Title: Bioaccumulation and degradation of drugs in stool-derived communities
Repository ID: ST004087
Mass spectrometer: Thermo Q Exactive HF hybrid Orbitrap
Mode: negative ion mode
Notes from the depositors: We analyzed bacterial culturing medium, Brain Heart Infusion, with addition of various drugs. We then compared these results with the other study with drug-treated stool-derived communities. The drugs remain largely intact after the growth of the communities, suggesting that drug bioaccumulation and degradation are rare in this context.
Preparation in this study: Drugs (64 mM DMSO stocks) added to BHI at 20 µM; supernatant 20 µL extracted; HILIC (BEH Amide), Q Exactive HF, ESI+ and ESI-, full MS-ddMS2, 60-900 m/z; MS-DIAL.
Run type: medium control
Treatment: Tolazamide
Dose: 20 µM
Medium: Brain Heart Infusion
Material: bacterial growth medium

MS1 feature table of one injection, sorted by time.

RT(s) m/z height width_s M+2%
90 326.049 4.1e5 5 -
91 316.107 5.2e5 7 -
91 310.120 4.2e5 9 -
91 176.082 2.8e5 9 -
91 333.083 2.8e5 7 -
91 454.183 4.7e5 5 -
91 248.023 3.8e5 8 -
91 152.035 2.8e5 6 -
92 196.072 6.1e5 7 -
92 398.193 2.0e5 7 -
92 245.045 2.0e5 8 -
92 296.042 1.9e5 5 -
92 305.216 1.4e5 8 -
92 179.034 2.0e5 10 -
92 218.026 1.9e5 8 -
93 119.034 1.2e6 2 -
93 424.176 6.6e5 5 -
93 200.056 3.9e5 6 -
93 230.050 1.6e5 5 -
93 204.993 1.4e5 12 -
93 270.066 4.4e5 6 -
93 376.181 2.7e5 5 -
93 169.036 1.3e5 6 -
93 291.200 2.1e5 7 -
93 264.088 2.1e5 6 -
93 229.058 2.0e5 7 -
93 232.939 1.7e5 6 -
93 342.027 1.5e5 5 -
93 430.220 1.4e5 7 -
94 189.033 9.4e5 6 -
94 133.023 2.9e5 6 -
94 470.160 2.6e5 6 -
94 224.104 2.5e5 7 -
94 277.184 2.4e5 10 -
94 252.948 2.4e5 28 -
94 88.011 2.0e5 13 -
94 155.045 1.7e5 6 -
94 362.092 1.6e5 6 -
94 425.179 1.3e5 5 -
94 303.027 1.3e5 29 -
95 414.188 3.3e5 6 -
95 214.108 3.1e5 8 -
95 184.043 3.1e5 6 -
95 431.161 1.6e5 5 -
95 215.103 7.8e5 14 -
95 302.092 3.6e5 3 -
95 500.225 2.2e5 6 -
95 381.116 1.6e5 4 -
95 348.076 1.6e5 3 -
95 357.080 1.4e5 9 -
95 172.061 1.2e6 7 -
95 321.109 3.6e5 5 -
95 191.001 3.4e5 7 -
95 253.093 3.0e5 5 -
95 165.019 2.0e5 17 -
95 174.022 1.6e5 7 -
95 138.019 1.5e5 21 -
95 621.326 1.4e5 3 -
96 247.063 9.0e5 4 -
96 236.056 6.4e5 7 -
96 218.960 6.2e5 5 -
96 362.149 4.8e5 10 -
96 128.071 3.9e5 8 -
96 233.028 3.4e5 5 -
96 181.017 2.8e5 9 -
96 261.079 2.4e5 5 -
96 229.037 2.4e5 5 -
96 331.022 1.5e5 16 -
96 319.039 1.3e5 7 -
96 177.022 8.3e5 9 -
96 239.077 7.0e5 3 -
96 383.144 2.6e5 5 -
96 246.067 2.5e5 3 -
96 187.022 2.4e5 3 -
96 457.231 1.9e5 8 -
96 299.016 1.8e5 4 -
96 522.176 1.7e5 2 -
96 209.066 1.6e5 18 -
96 410.134 1.3e5 4 -
97 61.987 8.9e5 5 -
97 101.024 7.7e5 5 -
97 254.089 7.4e5 4 -
97 389.168 3.9e5 4 -
97 478.186 3.1e5 3 -
97 446.215 2.6e5 5 -
97 147.026 2.1e5 4 -
97 292.997 1.9e5 4 -
97 470.234 1.5e5 3 -
97 415.081 1.5e5 5 -
97 145.031 1.5e5 5 -
97 188.056 7.3e5 11 -
97 393.134 7.0e5 5 -
97 129.019 6.3e5 8 -
97 197.042 4.2e5 5 -
97 268.105 4.1e5 5 -
97 372.160 4.0e5 6 -
97 279.093 3.2e5 7 -
97 189.040 2.0e5 6 -
97 80.964 1.9e5 7 -
97 113.008 1.9e5 5 -
